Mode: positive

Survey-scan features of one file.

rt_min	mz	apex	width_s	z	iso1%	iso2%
13.05	589.373	2.0e1	5	-	-	-
13.06	466.222	6.4e1	9	2	44	-
13.06	545.391	6.4e1	14	-	-	-
13.06	335.266	5.1e1	7	-	-	-
13.06	182.970	4.9e1	5	-	-	-
13.06	901.996	3.0e1	4	2	75	-
13.06	901.479	2.1e1	3	-	-	-
13.06	693.460	4.5e1	8	1	57	-
13.06	634.448	2.1e1	8	-	-	-
13.06	743.481	1.5e1	3	-	-	-
13.06	156.995	1.4e1	4	-	-	-
13.07	829.455	2.2e1	5	-	-	-
13.08	464.221	4.4e1	10	2	60	-
13.08	896.517	3.5e1	9	-	-	-
13.08	926.438	3.3e1	5	1	86	-
13.08	463.721	1.4e1	5	-	-	-
13.09	467.224	2.3e1	9	-	-	-
13.09	271.197	2.1e1	6	1	24	-
13.10	223.995	3.1e1	8	-	-	-
13.11	433.249	2.0e1	8	-	-	-
13.11	243.897	1.9e1	7	-	-	-
13.12	113.017	2.9e1	12	-	-	-
13.13	154.972	2.3e1	5	-	-	-
13.14	141.969	6.6e1	4	-	-	-
13.14	335.269	4.3e1	3	-	-	-
13.14	891.567	3.3e1	7	-	-	-
13.15	137.965	1.7e1	3	-	-	-
13.15	391.190	1.7e1	3	-	-	-
13.16	353.274	4.7e1	5	-	-	-
13.17	546.400	4.1e1	3	-	-	-
13.17	464.224	3.3e1	4	-	-	-
13.17	896.507	2.4e1	4	-	-	-
13.17	101.072	1.7e1	3	-	-	-
13.17	154.977	3.9e1	14	-	-	-
13.19	178.995	1.4e1	6	-	-	-
13.20	140.956	1.4e1	8	-	-	-
13.22	337.272	2.1e1	6	-	-	-
13.23	165.992	2.0e1	3	-	-	-
13.23	570.462	1.6e1	12	-	-	-
13.23	223.998	3.7e1	3	-	-	-
